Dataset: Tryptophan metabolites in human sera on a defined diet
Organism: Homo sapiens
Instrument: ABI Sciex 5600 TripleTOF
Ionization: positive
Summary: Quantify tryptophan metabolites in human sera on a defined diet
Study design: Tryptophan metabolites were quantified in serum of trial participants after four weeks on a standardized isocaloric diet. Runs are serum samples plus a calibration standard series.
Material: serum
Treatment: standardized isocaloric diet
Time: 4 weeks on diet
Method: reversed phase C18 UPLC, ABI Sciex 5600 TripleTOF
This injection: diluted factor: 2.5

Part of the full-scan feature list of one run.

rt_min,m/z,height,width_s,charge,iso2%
17.02,436.395,6.1e2,23,-,-
17.02,113.142,5.7e2,23,1,-
17.02,433.419,1.0e2,34,-,-
17.02,313.180,8.2e1,23,-,-
17.02,342.195,7.8e1,14,-,-
17.02,432.442,7.6e1,16,-,-
17.02,447.436,6.6e1,23,-,-
17.06,355.328,2.2e2,23,-,-
17.06,377.377,1.6e2,9,-,-
17.06,123.109,1.5e2,28,-,-
17.06,384.318,1.4e2,18,-,-
17.06,412.005,1.3e2,21,-,-
17.06,185.134,1.0e2,18,-,-
17.06,311.293,8.5e1,16,-,-
17.06,315.212,7.8e1,23,-,-
17.06,367.340,7.5e1,18,-,-
17.06,406.385,5.9e1,18,-,-
17.06,74.065,5.3e1,18,-,-
17.10,167.051,3.8e2,23,-,-
17.10,429.372,3.7e2,14,-,-
17.10,250.205,1.7e2,32,-,-
17.10,300.295,4.7e1,11,-,-
17.14,280.295,7.6e2,14,-,-
17.14,281.279,6.7e2,28,1,-
17.14,108.090,3.6e2,23,-,-
17.14,309.313,3.4e2,18,-,-
17.14,351.292,3.3e2,25,-,-
17.14,80.055,3.2e2,25,-,-
17.14,53.016,2.9e2,23,-,-
17.14,429.292,2.9e2,25,-,-
17.14,305.191,2.6e2,25,-,-
17.14,114.101,2.4e2,21,-,-
17.14,136.125,1.8e2,21,-,-
17.14,391.824,1.7e2,34,-,-
17.14,365.845,1.1e2,23,-,-
17.14,341.134,1.1e2,18,-,-
17.14,126.972,1.0e2,18,-,-
17.14,393.254,9.8e1,55,-,-
17.14,367.381,9.7e1,21,-,-
17.14,235.193,9.5e1,23,-,-
17.14,379.361,9.1e1,30,-,-
17.14,245.253,7.7e1,21,-,-
17.14,199.115,7.6e1,18,-,-
17.14,279.126,7.5e1,28,-,-
17.14,178.176,7.3e1,18,-,-
17.14,383.368,6.7e1,16,-,-
17.14,227.224,6.0e1,18,-,-
17.14,251.153,5.2e1,16,-,-
17.14,101.973,4.1e1,16,-,-
17.17,291.300,2.8e2,16,-,-
17.17,253.244,1.4e2,14,-,-
17.17,99.977,8.9e1,21,-,-
17.21,478.389,7.5e2,30,-,-
17.21,68.016,7.2e2,32,-,-
17.21,150.041,2.0e2,23,-,-
17.21,407.801,1.9e2,18,-,-
17.21,405.379,1.7e2,21,-,-
17.21,61.044,1.2e2,46,-,-
17.21,332.153,1.2e2,21,-,-
17.21,412.321,1.0e2,16,-,-
17.21,424.321,8.3e1,21,-,-
17.21,100.965,7.6e1,21,-,-
17.21,215.149,7.4e1,30,-,-
17.21,164.160,7.3e1,44,-,-
17.21,92.044,6.8e1,18,-,-
17.21,194.138,6.7e1,28,-,-
17.21,84.966,6.6e1,14,-,-
17.25,430.431,2.3e2,51,-,-
17.25,313.309,1.3e2,14,-,-
17.25,447.400,1.0e2,30,-,-
17.25,371.144,9.4e1,21,-,-
17.25,220.205,7.4e1,21,-,-
17.25,358.342,7.3e1,23,-,-
17.25,407.400,6.1e1,14,-,-
17.29,399.311,6.7e2,30,-,-
17.29,299.174,4.2e2,23,-,-
17.29,311.331,2.5e2,18,1,-
17.29,300.178,2.0e2,25,-,-
17.29,372.364,1.4e2,18,-,-
17.29,188.074,8.5e1,11,-,-
17.29,445.426,8.3e1,18,-,-
17.29,165.108,8.0e1,21,-,-
17.29,365.240,6.0e1,16,-,-
17.33,293.171,1.7e2,28,-,-
17.33,496.396,1.4e2,41,-,-
17.33,350.295,1.0e2,48,-,-
17.37,366.275,2.2e2,18,-,-
17.40,226.241,6.2e2,14,-,-
17.40,240.257,3.9e2,9,-,-
17.40,429.372,3.0e2,14,-,-
17.40,469.375,2.9e2,16,-,-
17.40,359.335,2.5e2,14,-,-
17.40,170.171,2.3e2,11,-,-
17.40,451.432,1.8e2,25,-,-
17.40,163.164,1.3e2,23,-,-
17.40,97.109,1.2e2,28,-,-
17.40,165.178,1.0e2,25,-,-
17.40,139.124,9.9e1,44,-,-
17.40,177.181,9.2e1,34,-,-
17.40,111.090,8.9e1,30,-,-
17.44,160.632,4.0e2,18,-,-
17.44,301.285,3.7e2,14,-,-
17.44,198.206,2.6e2,11,-,-
17.44,184.189,2.0e2,14,-,-
17.44,128.119,1.1e2,11,-,-
17.44,121.112,8.3e1,21,-,-
17.44,123.127,6.5e1,53,-,-
17.44,111.126,6.0e1,55,-,-
17.44,365.177,5.3e1,23,-,-
17.48,441.354,3.4e2,16,-,-
17.48,142.135,2.1e2,11,-,-
17.48,137.145,1.9e2,16,-,-
17.48,151.162,1.3e2,18,-,-
17.48,156.153,1.2e2,14,-,-
17.48,109.110,1.0e2,21,-,-
17.52,279.263,4.2e2,21,-,-
17.52,135.129,3.8e2,9,-,-
17.52,181.175,6.1e1,18,-,-
17.56,95.093,1.9e2,11,-,-
17.56,394.338,1.5e2,34,-,-
17.56,277.246,5.7e1,39,-,-
17.60,399.815,6.2e2,18,-,-
17.60,479.388,6.1e2,21,-,-
17.60,384.371,5.8e2,18,-,-
17.60,337.206,4.3e2,18,-,-
17.60,495.390,4.1e2,11,-,-
17.60,467.425,3.7e2,9,-,-
17.60,344.298,3.1e2,14,-,-
17.60,219.234,3.1e2,11,-,-
17.60,342.818,2.2e2,9,-,-
17.60,353.842,2.1e2,21,-,-
17.60,313.179,1.9e2,18,-,-
17.60,449.416,1.5e2,18,-,-
17.60,420.368,1.5e2,12,-,-
17.60,296.293,1.0e2,16,-,-
17.63,67.033,5.5e2,16,-,-
17.63,55.045,3.0e2,25,-,-
17.63,305.192,1.9e2,11,-,-
17.63,98.969,1.6e2,11,-,-
17.63,473.407,1.2e2,14,-,-
17.63,69.049,1.0e2,21,-,-
17.63,173.095,1.0e2,21,-,-
17.63,54.036,9.8e1,18,-,-
17.63,295.187,7.2e1,9,-,-
17.63,263.268,6.8e1,18,-,-
17.63,92.044,5.9e1,21,-,-
17.67,341.132,1.1e2,28,-,-
17.67,461.379,9.1e1,18,-,-
17.67,408.299,8.0e1,18,-,-
17.67,188.073,7.1e1,12,-,-
17.67,397.378,5.7e1,9,-,-
17.67,384.790,5.6e1,25,-,-
17.71,313.309,6.9e2,9,1,-
17.71,319.231,1.6e2,53,-,-
17.71,394.306,8.3e1,18,-,-
17.71,220.134,8.1e1,18,-,-
17.71,355.152,7.1e1,18,-,-
17.71,235.192,5.7e1,18,-,-
17.75,331.322,4.6e2,9,-,-
17.75,429.373,3.8e2,9,-,-
17.75,239.263,1.4e2,11,-,-
17.75,341.344,8.4e1,14,-,-
17.79,285.321,5.0e2,18,-,-
17.83,351.290,1.0e2,37,-,-
17.83,234.117,6.6e1,18,-,-
17.86,354.378,2.0e2,14,-,-
17.86,379.363,1.2e2,16,-,-
17.86,336.365,1.1e2,23,-,-
17.86,342.817,9.8e1,25,-,-
17.86,396.378,8.6e1,21,-,-
17.90,283.171,5.3e2,11,-,-
17.90,270.309,3.1e2,14,-,-
17.90,399.352,2.1e2,16,-,-
17.90,487.413,1.7e2,18,-,-
17.90,240.258,1.2e2,16,-,-
17.90,156.153,7.4e1,14,-,-
17.94,67.033,5.1e2,78,-,-
17.94,160.633,3.5e2,16,-,-
17.94,55.045,3.0e2,62,-,-
17.94,52.021,2.7e2,78,-,-
17.94,381.347,7.8e1,12,-,-
17.94,149.146,7.6e1,28,-,-
17.94,74.065,5.3e1,51,-,-
17.94,167.124,4.4e1,32,-,-
17.98,221.177,2.4e2,9,-,-
17.98,427.296,2.1e2,30,-,-
17.98,430.371,1.3e2,32,-,-
17.98,125.106,9.0e1,11,-,-
17.98,181.142,8.2e1,16,-,-
17.98,191.199,6.3e1,14,-,-
17.98,424.832,5.5e1,14,-,-
18.02,371.213,2.9e2,14,-,-
18.02,235.195,1.5e2,9,-,-
18.02,193.141,6.3e1,25,-,-
18.02,140.001,4.6e1,23,-,-
18.02,69.018,3.7e1,25,-,-
18.06,355.326,8.6e1,21,-,-
18.09,230.200,1.9e2,9,-,-
18.09,197.174,1.1e2,9,-,-
18.09,220.139,9.1e1,25,-,-
18.09,296.290,8.0e1,21,-,-
18.09,349.324,7.1e1,14,-,-
18.09,171.117,6.7e1,28,-,-
18.09,187.080,5.2e1,32,-,-
18.09,327.118,4.3e1,18,-,-
18.09,253.244,3.8e1,16,-,-
18.13,394.341,2.9e2,11,-,-
18.13,430.426,1.3e2,18,-,-
18.13,212.188,9.2e1,18,-,-
18.13,275.192,4.9e1,18,-,-
18.17,261.178,1.8e2,21,-,-
18.17,236.189,1.3e2,16,-,-
18.17,352.836,9.8e1,16,-,-
18.17,341.136,9.5e1,25,-,-
18.17,51.013,5.8e1,60,-,-
18.17,195.157,5.6e1,25,-,-
18.17,102.100,5.4e1,18,-,-
18.17,109.093,3.4e1,21,-,-
18.21,353.341,6.0e2,30,2,-
18.21,264.298,4.8e2,28,-,-
18.21,308.330,4.4e2,11,-,-
18.21,457.405,4.3e2,18,1,-
18.21,338.380,2.6e2,37,-,-
18.21,380.299,2.5e2,16,-,-
18.21,367.378,2.3e2,16,-,-
18.21,381.417,2.3e2,23,-,-
18.21,314.283,2.1e2,18,-,-
18.21,342.241,2.0e2,7,2,-
18.21,479.454,1.8e2,18,-,-
18.21,496.481,1.7e2,18,-,-
18.21,413.371,1.7e2,21,-,-
18.21,496.400,1.3e2,18,-,-
18.21,415.311,1.3e2,18,-,-
18.21,315.292,1.3e2,18,-,-
18.21,239.266,1.2e2,18,-,-
18.21,397.430,1.2e2,18,-,-
18.21,371.143,1.1e2,39,-,-
18.21,185.096,1.1e2,21,-,-
18.21,303.252,1.1e2,14,-,-
18.21,465.403,1.0e2,16,-,-
18.21,381.297,9.6e1,23,-,-
18.21,451.428,9.3e1,21,-,-
18.21,283.205,9.1e1,21,-,-
18.21,408.799,8.1e1,14,-,-
18.21,383.832,8.1e1,21,-,-
18.21,382.297,7.8e1,16,-,-
18.21,223.195,7.3e1,25,-,-
18.21,199.113,7.1e1,18,-,-
18.21,405.881,6.7e1,18,-,-
18.21,167.050,6.0e1,23,-,-
18.21,381.794,5.0e1,25,-,-
18.21,313.309,4.9e1,21,-,-
18.21,251.227,3.3e1,23,-,-
18.25,371.309,5.7e2,23,2,-
18.25,447.389,1.1e2,37,-,-
18.25,164.160,9.7e1,51,-,-
18.25,429.371,9.0e1,34,-,-
18.25,414.375,7.7e1,11,-,-
18.25,355.147,7.4e1,14,-,-
18.25,430.359,6.4e1,11,-,-
18.25,220.204,6.1e1,60,-,-
18.25,239.174,6.0e1,25,-,-
18.25,363.401,5.9e1,23,-,-
18.25,99.977,5.4e1,28,-,-
18.25,115.103,5.4e1,37,-,-
18.25,105.963,4.1e1,18,-,-
18.25,196.126,3.9e1,11,-,-
18.25,241.131,3.5e1,16,-,-
18.29,465.496,6.0e1,11,-,-
18.32,124.098,3.9e2,85,-,-
18.32,401.316,1.1e2,21,-,-
18.32,215.147,6.9e1,46,-,-
18.32,242.310,5.4e1,41,-,-
18.36,108.090,3.0e2,85,-,-
18.36,299.291,1.7e2,21,-,-
18.36,373.314,1.7e2,21,-,-
18.36,395.378,1.4e2,39,-,-
18.36,383.338,1.3e2,30,-,-
18.36,324.365,1.0e2,16,-,-
18.36,382.422,9.9e1,23,-,-
18.36,251.151,5.6e1,14,-,-
18.36,257.204,4.8e1,25,-,-
18.36,145.969,3.4e1,18,-,-
18.40,385.387,2.5e2,25,-,-
18.40,280.295,1.1e2,74,-,-
18.40,121.112,8.7e1,32,-,-
18.40,81.076,6.2e1,18,-,-
18.40,421.374,4.5e1,25,-,-
18.40,52.009,4.0e1,28,-,-
18.40,67.046,3.8e1,23,-,-
18.40,157.100,3.1e1,23,-,-
18.44,339.329,3.0e2,9,-,-
18.44,358.346,1.4e2,14,-,-
18.44,239.226,9.6e1,9,-,-
18.44,339.384,9.1e1,28,-,-
18.48,325.250,5.3e2,9,-,-
18.48,197.174,4.9e2,11,-,-
18.48,225.210,4.5e2,9,-,-
18.48,211.192,4.4e2,11,-,-
18.48,193.179,4.2e2,9,-,-
18.48,185.172,4.0e2,11,-,-
18.48,179.161,3.5e2,11,-,-
18.48,125.143,3.5e2,11,-,-
18.48,199.189,3.5e2,14,-,-
18.48,207.196,3.3e2,11,-,-
18.48,183.157,3.1e2,18,-,-
18.48,111.126,2.7e2,11,-,-
18.48,171.155,2.5e2,11,-,-
18.48,165.143,2.5e2,11,-,-
18.48,175.165,2.0e2,11,-,-
18.48,139.161,2.0e2,11,-,-
18.48,153.178,1.9e2,9,-,-
18.48,181.177,1.8e2,11,-,-
18.48,157.138,1.8e2,11,-,-
18.48,97.109,1.8e2,11,-,-
18.48,189.182,1.8e2,16,-,-
18.48,352.334,1.7e2,44,-,-
18.48,167.160,1.7e2,11,-,-
18.48,153.142,1.7e2,11,-,-
18.48,163.165,1.5e2,11,-,-
18.48,143.120,1.3e2,9,-,-
18.48,155.122,1.1e2,16,-,-
18.48,334.199,1.1e2,14,-,-
18.48,133.114,1.1e2,16,-,-
18.48,139.125,1.0e2,21,-,-
18.48,151.127,1.0e2,21,-,-
18.48,221.214,9.6e1,11,-,-
18.48,135.129,8.7e1,23,-,-
18.48,137.146,7.3e1,11,-,-
18.48,137.109,5.1e1,11,-,-
18.48,86.103,2.8e1,18,-,-
18.52,322.303,4.8e2,11,2,-
18.52,356.333,4.0e2,9,2,-
18.52,279.262,3.0e2,14,-,-
18.52,217.128,2.9e2,69,-,-
18.52,250.205,2.7e2,23,-,-
18.52,236.192,2.5e2,11,-,-
18.52,149.146,2.4e2,7,-,-
18.52,221.250,2.4e2,11,-,-
18.52,495.472,2.3e2,16,-,-
18.52,256.291,2.2e2,11,-,-
18.52,489.421,2.0e2,32,-,-
18.52,315.211,2.0e2,14,-,-
18.52,161.148,1.9e2,16,-,-
18.52,239.262,1.8e2,18,-,-
18.52,123.127,1.7e2,18,-,-
18.52,367.352,1.6e2,16,-,-
18.52,167.086,1.4e2,34,-,-
18.52,165.107,1.4e2,53,-,-
18.52,387.313,1.3e2,7,-,-
18.52,203.202,1.3e2,9,-,-
18.52,424.834,1.3e2,14,-,-
18.52,341.203,1.3e2,18,-,-
18.52,408.798,1.3e2,41,-,-
18.52,95.093,1.2e2,14,-,-
18.52,187.080,1.2e2,14,-,-
18.52,447.434,9.9e1,41,-,-
18.52,83.091,8.9e1,11,-,-
18.52,298.305,8.0e1,16,-,-
18.52,181.104,7.5e1,32,-,-
18.52,311.182,6.6e1,14,-,-
18.52,111.090,5.9e1,23,-,-
18.52,355.111,5.9e1,16,-,-
18.52,200.189,5.7e1,25,-,-
18.52,393.375,5.5e1,39,-,-
18.55,321.278,8.4e1,14,-,-
18.55,280.194,5.6e1,21,-,-
18.55,123.091,3.6e1,18,-,-
18.59,449.414,9.4e1,16,-,-
18.59,311.294,9.0e1,12,-,-
18.59,309.238,6.5e1,12,-,-
18.59,167.049,5.1e1,23,-,-
18.59,469.423,5.0e1,30,-,-
18.63,467.428,1.4e2,14,-,-
18.63,249.213,5.4e1,32,-,-
18.63,165.145,4.0e1,21,-,-
18.71,308.330,5.4e2,16,1,-
18.71,323.294,8.6e1,9,-,-
18.71,125.103,6.3e1,30,-,-
18.71,221.178,6.0e1,28,-,-
18.71,88.119,4.9e1,28,-,-
18.71,429.291,4.4e1,41,-,-
18.75,403.409,6.6e1,18,-,-
18.78,53.016,2.7e2,94,-,-
18.78,123.110,1.2e2,69,-,-
18.78,491.432,6.7e1,14,-,-
18.78,185.133,5.9e1,67,-,-
18.78,251.228,4.9e1,18,-,-
18.78,280.190,4.9e1,11,-,-
18.78,227.225,4.7e1,18,-,-
18.82,392.333,5.2e2,57,-,-
18.82,390.820,3.8e2,34,-,-
18.82,358.347,3.2e2,18,-,-
18.82,441.354,3.1e2,23,-,-
18.82,404.329,2.8e2,9,-,-
18.82,335.164,2.7e2,34,-,-
18.82,245.253,2.6e2,11,-,-
18.82,402.811,2.2e2,14,-,-
18.82,427.297,1.8e2,9,-,-
18.82,372.364,1.7e2,41,-,-
